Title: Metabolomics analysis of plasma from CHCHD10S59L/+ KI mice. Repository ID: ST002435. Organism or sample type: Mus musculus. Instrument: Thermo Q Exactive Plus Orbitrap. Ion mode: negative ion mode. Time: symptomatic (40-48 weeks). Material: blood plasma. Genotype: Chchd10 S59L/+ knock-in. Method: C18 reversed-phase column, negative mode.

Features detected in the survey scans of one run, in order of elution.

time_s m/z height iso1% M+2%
53 347.031 3.7e5 - -
53 285.096 3.0e5 - -
53 114.018 2.8e5 - -
53 337.101 2.4e5 - -
53 186.113 2.3e5 - -
53 391.967 2.2e5 - -
53 386.988 2.2e5 - -
53 345.961 2.1e5 - -
53 144.066 2.0e5 - -
53 266.088 2.0e5 - -
53 122.024 1.9e5 - -
53 84.989 1.6e5 - -
53 220.082 1.6e5 - -
53 289.945 6.7e5 - -
53 425.082 4.8e5 - -
53 278.093 4.1e5 - -
53 91.002 4.0e5 - -
53 295.953 3.5e5 - -
53 267.073 2.9e5 - -
53 261.979 2.6e5 - -
53 341.109 2.4e5 - -
53 141.066 2.3e5 - -
53 344.984 2.0e5 - -
53 292.970 1.8e5 - -
53 133.026 1.6e5 - -
53 315.094 1.1e6 - -
53 68.994 9.5e5 - -
53 232.944 7.9e5 - -
53 254.927 7.6e5 - -
53 255.072 6.4e5 - -
53 282.919 6.3e5 - -
53 274.105 5.2e5 - -
53 270.901 5.1e5 - -
53 175.024 4.8e5 - -
53 345.021 4.5e5 - -
53 531.991 4.0e5 - -
53 250.021 3.4e5 - -
53 311.927 3.3e5 - -
53 338.888 3.2e5 - -
53 393.930 3.1e5 - -
53 484.964 3.1e5 - -
53 409.904 2.7e5 - -
53 341.959 2.6e5 - -
53 186.938 2.4e5 - -
53 185.056 2.3e5 - -
53 141.018 2.3e5 - -
53 242.052 1.9e5 - -
53 380.896 8.9e5 - -
53 300.890 8.5e5 - -
53 132.922 7.6e5 - -
53 163.024 7.2e5 - -
53 449.904 6.3e5 - -
53 354.073 6.2e5 - -
53 113.925 6.1e5 - -
53 223.046 5.4e5 - -
53 103.002 5.1e5 - -
53 402.878 4.9e5 - -
53 235.926 4.9e5 - -
53 255.014 4.8e5 - -
53 248.919 4.8e5 - -
53 371.948 4.5e5 - -
53 319.055 4.5e5 - -
53 267.964 4.3e5 - -
53 175.047 4.0e5 - -
53 129.018 4.0e5 - -
53 61.987 4.0e5 - -
53 162.040 3.6e5 - -
53 207.931 3.3e5 - -
53 387.923 2.9e5 - -
53 296.992 2.6e5 - -
53 312.995 2.5e5 - -
53 360.995 2.4e5 - -
53 145.923 2.3e5 - -
53 351.927 1.6e5 - -
54 230.007 8.8e5 - -
54 324.094 7.4e5 - -
54 456.847 7.4e5 - -
54 439.087 7.1e5 - -
54 412.966 5.9e5 - -
54 98.973 5.9e5 - -
54 472.821 5.5e5 - -
54 243.966 4.9e5 - -
54 241.892 4.6e5 - -
54 525.899 4.3e5 - -
54 236.887 4.1e5 - -
54 209.066 3.8e5 - -
54 322.083 3.6e5 - -
54 234.901 2.7e5 - -
54 368.836 2.7e5 - -
54 349.966 2.1e5 - -
54 231.062 1.9e5 - -
54 100.925 1.7e5 - -
54 532.926 1.6e5 - -
54 100.932 1.6e5 - -
54 434.865 1.1e6 - -
54 290.861 9.8e5 - -
54 450.839 9.3e5 - -
54 383.101 8.6e5 - -
54 158.925 8.2e5 - -
54 176.056 7.0e5 - -
